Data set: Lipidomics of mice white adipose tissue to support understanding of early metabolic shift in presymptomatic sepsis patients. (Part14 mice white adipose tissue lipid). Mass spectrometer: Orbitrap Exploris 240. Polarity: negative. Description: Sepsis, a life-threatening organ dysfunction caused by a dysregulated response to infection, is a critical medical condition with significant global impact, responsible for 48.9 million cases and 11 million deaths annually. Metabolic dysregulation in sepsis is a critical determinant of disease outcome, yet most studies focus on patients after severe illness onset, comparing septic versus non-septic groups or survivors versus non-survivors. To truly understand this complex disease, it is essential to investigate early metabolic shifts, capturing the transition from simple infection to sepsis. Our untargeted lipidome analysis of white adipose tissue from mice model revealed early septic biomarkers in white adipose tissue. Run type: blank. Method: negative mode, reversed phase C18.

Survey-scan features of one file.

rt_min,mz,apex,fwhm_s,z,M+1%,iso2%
13.92,693.790,2.2e4,24,-,-,-
13.93,279.857,2.4e4,36,-,-,-
13.93,562.149,2.2e4,7,-,-,-
13.94,227.967,2.4e4,54,-,-,-
13.94,259.897,2.3e4,16,-,-,-
13.95,592.837,2.7e4,39,-,-,-
13.95,438.873,2.2e4,6,-,-,-
13.98,370.886,4.1e4,16,-,-,-
13.98,209.080,2.3e4,25,-,-,-
13.99,1194.163,3.7e4,3,1,62,-
13.99,702.810,2.3e4,29,-,-,-
13.99,459.875,2.2e4,6,-,-,-
14.00,400.783,2.3e4,60,-,-,-
14.00,650.799,2.2e4,5,-,-,-
14.01,560.886,4.1e4,32,-,-,-
14.01,598.516,2.9e4,9,-,-,-
14.03,546.183,2.7e4,21,-,-,-
14.04,357.878,2.4e4,11,-,-,-
14.04,326.946,2.2e4,7,-,-,-
14.05,593.122,2.3e4,15,-,-,-
14.05,317.965,2.2e4,27,-,-,-
14.06,627.557,4.3e4,8,-,-,-
14.06,705.576,4.0e4,6,-,-,-
14.06,497.847,2.6e4,30,-,-,-
14.06,774.809,2.3e4,14,-,-,-
14.07,342.051,2.3e4,10,-,-,-
14.09,654.579,4.8e4,8,1,53,-
14.09,667.514,2.4e4,11,-,-,-
14.09,332.922,2.2e4,30,-,-,-
14.10,698.292,3.0e4,56,-,-,-
14.11,691.263,2.7e4,46,-,-,-
14.11,438.873,2.3e4,13,-,-,-
14.12,773.808,2.8e4,24,-,-,-
14.12,461.116,2.3e4,18,-,-,-
14.12,272.959,2.3e4,30,-,-,-
14.12,252.916,2.2e4,17,-,-,-
14.13,322.872,2.6e4,16,-,-,-
14.13,468.896,2.5e4,33,-,-,-
14.13,298.887,2.2e4,56,-,-,-
14.14,689.266,3.9e4,30,-,-,-
14.16,692.789,3.0e4,14,1,60,-
14.16,328.904,2.4e4,19,-,-,-
14.17,447.143,2.2e4,6,-,-,-
14.18,421.843,2.4e4,7,-,-,-
14.18,305.927,2.3e4,47,-,-,-
14.22,1321.328,5.4e4,4,1,125,-
14.22,1410.215,4.9e4,3,1,113,-
14.22,1391.299,4.3e4,3,-,-,-
14.22,1313.298,3.6e4,3,-,-,-
14.22,638.833,2.6e4,9,-,-,-
14.22,400.909,2.5e4,26,-,-,-
14.23,358.860,2.5e4,50,-,-,-
14.24,667.858,2.4e4,5,-,-,-
14.25,723.578,2.6e4,36,-,-,-
14.27,766.401,4.4e4,7,-,-,-
14.28,695.546,2.6e4,11,-,-,-
14.28,223.985,2.3e4,32,-,-,-
14.28,768.398,2.3e4,3,-,-,-
14.31,559.817,2.8e4,22,-,-,-
14.34,754.761,2.9e4,12,-,-,-
14.34,241.883,2.6e4,7,-,-,-
14.34,365.140,2.5e4,41,-,-,-
14.35,381.859,2.5e4,15,-,-,-
14.35,404.882,2.2e4,5,-,-,-
14.36,581.562,5.0e4,4,-,-,-
14.36,422.230,2.6e4,12,-,-,-
14.36,593.122,2.2e4,13,-,-,-
14.37,686.773,2.4e4,24,-,-,-
14.37,797.383,2.2e4,3,-,-,-
14.38,754.657,4.2e4,4,-,-,-
14.38,638.834,3.0e4,7,-,-,-
14.38,378.276,2.4e4,13,-,-,-
14.39,702.810,2.5e4,9,-,-,-
14.41,343.910,3.3e4,42,-,-,-
14.41,246.892,3.3e4,19,-,-,-
14.41,384.875,2.5e4,15,-,-,-
14.42,473.851,2.7e4,65,-,-,-
14.43,656.814,2.8e4,21,-,-,-
14.44,680.233,3.1e4,39,-,-,-
14.44,592.836,2.9e4,15,-,-,-
14.44,722.279,2.6e4,43,-,-,-
14.45,588.826,2.4e4,31,-,-,-
14.46,1397.346,4.2e4,4,1,85,-
14.46,728.640,3.6e4,7,-,-,-
14.46,1466.318,3.5e4,3,-,-,-
14.46,1395.347,3.2e4,3,-,-,-
14.46,564.149,2.3e4,7,-,-,-
14.46,660.824,2.2e4,22,-,-,-
14.47,1486.230,4.6e4,3,-,-,-
14.47,1474.201,3.6e4,3,-,-,-
14.47,691.537,3.3e4,86,-,-,-
14.47,679.368,2.9e4,48,-,-,-
14.47,285.853,2.4e4,21,-,-,-
14.48,721.415,2.2e4,15,-,-,-
14.49,375.877,3.0e4,20,-,-,-
14.49,593.122,2.7e4,6,-,-,-
14.50,400.909,2.7e4,26,-,-,-
14.50,447.922,2.3e4,15,-,-,-
14.50,254.924,2.2e4,7,-,-,-
14.52,420.899,2.4e4,18,-,-,-
14.53,254.917,4.7e4,119,-,-,-
14.53,396.891,3.0e4,34,-,-,-
14.54,293.884,2.5e4,78,-,-,-
14.55,604.871,2.7e4,17,-,-,-
14.55,724.802,2.5e4,13,-,-,-
14.55,356.910,2.2e4,60,-,-,-
14.56,213.870,2.8e4,3,-,-,-
14.57,500.141,2.6e4,62,-,-,-
14.57,320.886,2.2e4,7,-,-,-
14.58,734.828,2.6e4,12,-,-,-
14.60,550.799,2.6e4,38,-,-,-
14.60,461.159,2.5e4,12,-,-,-
14.60,290.934,2.5e4,26,-,-,-
14.61,458.129,2.4e4,22,-,-,-
14.61,325.906,2.3e4,9,-,-,-
14.63,315.965,4.8e4,5,-,-,-
14.63,250.981,3.8e4,29,-,-,-
14.63,491.830,3.1e4,14,-,-,-
14.63,756.372,2.9e4,10,-,-,-
14.63,323.900,2.3e4,9,-,-,-
14.63,258.916,2.2e4,23,-,-,-
14.64,410.161,2.3e4,12,-,-,-
14.65,738.662,3.2e4,4,-,-,-
14.65,566.903,2.4e4,15,-,-,-
14.66,729.640,2.4e4,7,-,-,-
14.66,361.889,2.3e4,15,-,-,-
14.67,712.646,3.2e4,7,-,-,-
14.67,384.861,2.7e4,14,-,-,-
14.67,227.925,2.2e4,9,-,-,-
14.68,497.846,2.4e4,14,-,-,-
14.69,1471.363,3.0e4,3,-,-,-
14.69,208.936,2.7e4,14,-,-,-
14.70,742.655,3.3e4,3,-,-,-
14.70,322.872,2.7e4,41,-,-,-
14.70,806.625,2.4e4,11,-,-,-
14.72,422.230,2.2e4,16,-,-,-
14.72,364.939,2.2e4,55,-,-,-
14.73,592.836,2.7e4,8,-,-,-
14.73,659.824,2.6e4,9,-,-,-
14.74,213.870,3.2e4,8,-,-,-
14.74,233.155,2.5e4,58,-,-,-
14.75,362.874,2.9e4,10,-,-,-
14.75,222.842,2.2e4,11,-,-,-
14.76,384.875,2.2e4,17,-,-,-
14.76,627.806,2.2e4,7,-,-,-
14.78,794.432,3.4e4,4,-,-,-
14.78,457.878,3.3e4,12,-,-,-
14.78,331.979,2.2e4,35,-,-,-
14.79,784.403,5.3e4,5,1,49,89
14.79,729.826,2.5e4,10,-,-,-
14.79,566.146,2.3e4,5,-,-,-
14.80,420.068,2.5e4,34,-,-,-
14.80,699.806,2.3e4,13,-,-,-
14.81,793.657,4.3e4,6,-,-,-
14.81,438.874,2.7e4,25,-,-,-
14.81,246.892,2.5e4,20,-,-,-
14.83,728.812,2.9e4,15,-,-,-
14.83,228.963,2.5e4,38,-,-,-
14.83,615.843,2.3e4,16,-,-,-
14.84,720.282,2.8e4,87,-,-,-
14.84,724.803,2.3e4,14,-,-,-
14.84,313.054,2.2e4,17,-,-,-
14.85,410.812,5.4e4,139,-,-,-
14.85,711.836,2.2e4,11,-,-,-
14.86,825.412,3.5e4,3,-,-,-
14.86,387.875,3.1e4,28,-,-,-
14.86,328.904,2.9e4,24,-,-,-
14.86,589.839,2.3e4,10,-,-,-
14.86,453.867,2.2e4,5,-,-,-
14.87,794.657,2.9e4,11,-,-,-
14.87,702.810,2.8e4,36,-,-,-
14.87,456.879,2.5e4,13,-,-,-
14.87,290.873,2.3e4,15,-,-,-
14.88,599.565,4.9e4,3,-,-,-
14.88,776.814,3.0e4,27,-,-,-
14.88,420.899,2.7e4,29,-,-,-
14.88,384.861,2.3e4,12,-,-,-
14.88,466.160,2.3e4,17,-,-,-
14.89,705.820,2.8e4,47,1,73,-
14.89,741.341,2.8e4,23,-,-,-
14.89,305.927,2.5e4,25,-,-,-
14.89,353.200,2.4e4,4,-,-,-
14.91,591.837,2.8e4,35,-,-,-
14.91,305.900,2.8e4,29,-,-,-
14.91,323.899,2.5e4,7,-,-,-
14.91,695.791,2.2e4,15,-,-,-
14.92,273.827,4.3e4,19,-,-,-
14.92,356.910,2.4e4,40,-,-,-
14.92,506.861,2.3e4,9,-,-,-
14.94,746.643,2.5e4,12,-,-,-
14.95,492.361,3.1e4,57,-,-,-
14.95,584.206,2.6e4,5,-,-,-
14.95,627.255,2.2e4,10,-,-,-
14.96,756.671,4.4e4,6,-,-,-
14.96,660.825,2.6e4,22,-,-,-
14.96,220.845,2.3e4,52,-,-,-
14.97,399.927,2.5e4,4,-,-,-
14.99,724.801,2.6e4,11,-,-,-
14.99,412.809,2.3e4,15,-,-,-
15.01,731.312,4.7e4,50,-,-,-
15.01,559.818,2.3e4,28,-,-,-
15.02,520.836,2.2e4,5,-,-,-
15.03,873.610,2.8e4,32,-,-,-
15.03,627.806,2.3e4,13,-,-,-
15.04,348.879,2.2e4,14,-,-,-
15.06,595.855,2.4e4,24,-,-,-
15.06,242.852,2.3e4,39,-,-,-
15.07,563.834,2.9e4,80,-,-,-
15.08,293.885,2.7e4,96,-,-,-
15.08,295.955,2.2e4,9,-,-,-
15.09,776.434,4.6e4,4,1,51,-
15.09,696.651,2.6e4,9,-,-,-
15.11,686.773,2.3e4,13,-,-,-
15.11,625.803,2.2e4,15,-,-,-
15.12,740.677,4.7e4,8,1,60,-
15.13,306.937,2.4e4,49,-,-,-
15.13,742.338,2.3e4,17,-,-,-
15.14,302.899,2.9e4,74,-,-,-
15.15,740.339,3.4e4,55,-,-,-
15.15,366.905,2.8e4,11,-,-,-
15.15,584.206,2.4e4,26,-,-,-
15.16,247.983,3.9e4,125,-,-,-
15.16,770.687,3.2e4,9,-,-,-
15.18,646.856,2.7e4,24,-,-,-
15.19,285.853,2.5e4,32,-,-,-
15.19,594.841,2.4e4,22,-,-,-
15.21,773.808,2.3e4,10,-,-,-
15.21,317.965,2.2e4,43,-,-,-
15.22,733.310,3.4e4,67,-,-,-
15.22,546.182,2.8e4,26,-,-,-
15.22,262.892,2.5e4,56,-,-,-
15.22,705.820,2.2e4,18,-,-,-
15.22,894.511,2.2e4,28,-,-,-
15.24,734.307,2.9e4,23,-,-,-
15.24,735.843,2.7e4,27,-,-,-
15.28,695.791,2.2e4,20,-,-,-
15.28,422.230,2.2e4,22,-,-,-
15.29,609.558,2.4e4,26,-,-,-
15.31,381.858,2.3e4,4,-,-,-
15.32,443.865,2.6e4,48,-,-,-
15.32,755.697,2.3e4,6,-,-,-
15.33,308.917,3.2e4,29,-,-,-
15.34,754.693,2.8e4,17,-,-,-
15.35,784.703,5.4e4,7,-,-,-
15.35,265.904,2.6e4,49,-,-,-
15.36,387.875,3.3e4,15,-,-,-
15.36,233.155,2.2e4,56,-,-,-
15.37,774.674,3.1e4,14,-,-,-
15.37,589.840,2.7e4,26,-,-,-
15.37,412.809,2.4e4,15,-,-,-
15.37,331.979,2.2e4,36,-,-,-
15.39,259.897,2.7e4,20,-,-,-
15.39,831.564,2.3e4,13,-,-,-
15.41,218.934,2.6e4,19,-,-,-
15.41,620.220,2.2e4,35,-,-,-
15.41,325.906,2.2e4,37,-,-,-
15.42,272.959,2.5e4,10,-,-,-
15.42,304.941,2.4e4,40,-,-,-
15.42,369.127,2.3e4,21,-,-,-
15.42,848.813,2.2e4,9,-,-,-
15.42,627.805,2.2e4,15,-,-,-
15.43,593.121,2.3e4,40,-,-,-
15.44,456.879,2.8e4,22,-,-,-
15.44,381.858,2.2e4,5,-,-,-
15.45,588.826,3.4e4,20,-,-,-
15.45,565.834,2.9e4,38,-,-,-
15.45,686.773,2.9e4,13,-,-,-
15.45,397.889,2.3e4,28,-,-,-
15.45,315.877,2.2e4,5,-,-,-
15.48,230.900,3.0e4,17,-,-,-
15.50,724.682,3.3e4,9,1,65,-
15.51,763.576,3.9e4,60,-,-,-
15.51,634.890,2.6e4,5,-,-,-
15.51,363.942,2.6e4,33,-,-,-
15.51,420.899,2.5e4,12,-,-,-
15.51,458.128,2.3e4,18,-,-,-
15.51,594.841,2.2e4,7,-,-,-
15.52,785.703,3.5e4,22,-,-,-
15.52,836.698,3.2e4,4,-,-,-
15.52,422.230,2.2e4,15,-,-,-
15.53,562.823,2.8e4,37,-,-,-
15.54,667.857,3.0e4,37,-,-,-
15.54,894.511,2.9e4,38,-,-,-
15.54,758.678,2.8e4,11,-,-,-
15.54,396.891,2.6e4,34,-,-,-
15.54,243.947,2.3e4,12,-,-,-
15.55,500.850,2.7e4,28,-,-,-
15.57,776.812,2.7e4,13,-,-,-
15.58,705.820,2.7e4,30,-,-,-
15.58,209.080,2.4e4,61,-,-,-
15.58,461.116,2.4e4,12,-,-,-
15.58,466.161,2.3e4,14,-,-,-
15.58,206.994,2.2e4,38,-,-,-
15.59,430.861,3.0e4,5,-,-,-
15.61,355.158,3.9e4,28,-,-,-
15.61,780.825,3.8e4,88,-,-,-
15.61,628.873,3.3e4,38,-,-,-
15.61,396.146,3.0e4,7,-,-,-
15.61,854.829,2.5e4,10,-,-,-
15.61,673.874,2.4e4,5,-,-,-
15.61,553.872,2.3e4,7,-,-,-
15.62,384.862,2.7e4,32,-,-,-
15.62,478.799,2.2e4,3,-,-,-
15.63,886.481,2.9e4,43,-,-,-
15.63,322.872,2.8e4,5,-,-,-
15.64,660.825,3.5e4,4,-,-,-
15.64,296.951,2.5e4,7,-,-,-
15.64,724.872,2.3e4,18,-,-,-
15.64,494.835,2.3e4,5,-,-,-
15.65,523.850,3.6e4,13,-,-,-
15.65,711.837,2.5e4,50,-,-,-
15.65,317.951,2.5e4,32,-,-,-
15.66,686.773,2.8e4,7,-,-,-
15.66,295.955,2.7e4,106,-,-,-
15.66,444.891,2.4e4,15,-,-,-
15.66,836.698,2.2e4,3,-,-,-
15.67,378.275,2.9e4,18,-,-,-
15.67,399.927,2.4e4,3,-,-,-
15.67,420.899,2.2e4,11,-,-,-
15.69,738.697,2.4e4,8,-,-,-
15.69,252.917,2.3e4,20,-,-,-
15.70,782.723,3.8e4,10,-,-,-
15.70,416.846,2.8e4,10,-,-,-
15.70,547.857,2.6e4,7,-,-,-
15.70,702.808,2.5e4,25,-,-,-
15.72,550.799,2.5e4,8,-,-,-
15.72,227.931,2.3e4,97,-,-,-
15.73,484.834,2.7e4,45,-,-,-
15.74,789.784,2.2e4,5,-,-,-
15.75,296.951,2.3e4,49,-,-,-
15.75,807.626,2.3e4,7,-,-,-
15.75,750.697,2.2e4,3,-,-,-
15.76,325.906,2.9e4,11,-,-,-
15.77,354.912,3.8e4,29,-,-,-
15.78,209.079,2.7e4,30,-,-,-
15.79,920.715,2.5e4,4,-,-,-
15.80,692.789,3.0e4,65,-,-,-
15.80,546.182,2.8e4,22,-,-,-
15.80,657.827,2.2e4,17,-,-,-
15.81,320.875,4.2e4,26,-,-,-
15.81,568.837,2.4e4,28,-,-,-
15.83,364.877,3.1e4,22,-,-,-
15.84,873.610,3.4e4,26,-,-,-
15.84,399.927,2.9e4,14,-,-,-
15.84,458.865,2.6e4,23,-,-,-
15.85,559.818,2.6e4,21,-,-,-
15.86,438.873,2.8e4,10,-,-,-
15.86,434.892,2.7e4,26,-,-,-
15.86,699.807,2.6e4,10,-,-,-
15.86,328.966,2.5e4,10,-,-,-
15.86,317.892,2.3e4,9,-,-,-
15.87,806.625,4.7e4,34,-,-,-
15.87,760.776,2.8e4,25,-,-,-
15.87,556.874,2.5e4,14,-,-,-
15.87,453.867,2.2e4,5,-,-,-
15.87,363.941,2.2e4,11,-,-,-
15.88,797.743,3.4e4,9,-,-,-
15.88,588.826,2.5e4,19,-,-,-
15.88,574.848,2.4e4,14,-,-,-
15.88,630.810,2.3e4,12,-,-,-
15.89,752.713,4.9e4,8,1,58,-
15.89,813.731,3.3e4,8,-,-,-
15.89,234.912,3.2e4,28,-,-,-
15.89,529.147,2.7e4,10,-,-,-
15.89,565.281,2.2e4,9,-,-,-
15.90,727.811,2.7e4,8,-,-,-
15.90,233.915,2.5e4,8,-,-,-
15.90,864.728,2.5e4,8,-,-,-
15.91,786.709,3.2e4,8,-,-,-
15.92,884.483,3.2e4,58,-,-,-
15.92,537.857,2.8e4,11,-,-,-
15.92,656.813,2.4e4,20,-,-,-
15.92,730.310,2.2e4,16,-,-,-
15.92,359.874,2.2e4,17,-,-,-
15.92,243.947,2.2e4,24,-,-,-
15.93,659.825,2.9e4,47,-,-,-
15.95,430.860,2.9e4,20,-,-,-
15.95,201.802,2.5e4,10,-,-,-
15.95,348.879,2.5e4,12,-,-,-
15.95,227.932,2.4e4,15,-,-,-
15.95,353.200,2.4e4,13,-,-,-
15.96,228.964,3.0e4,44,-,-,-
15.96,512.878,2.7e4,4,-,-,-
15.96,259.816,2.6e4,23,-,-,-
15.97,461.115,3.0e4,14,-,-,-
15.98,634.822,2.8e4,58,-,-,-
15.98,886.480,2.6e4,3,-,-,-
15.98,422.230,2.2e4,16,-,-,-
15.99,322.904,3.4e4,37,-,-,-
16.00,530.867,4.5e4,17,-,-,-
16.00,919.709,3.4e4,23,-,-,-
16.03,724.801,2.5e4,36,-,-,-
16.04,766.729,3.1e4,7,-,-,-
16.06,810.755,2.7e4,5,1,69,-
16.08,699.806,2.4e4,16,-,-,-
16.09,714.843,2.6e4,24,-,-,-
16.09,735.844,2.3e4,23,-,-,-
16.10,299.905,2.3e4,59,-,-,-
16.11,344.135,2.2e4,22,-,-,-
16.12,227.967,2.5e4,44,-,-,-
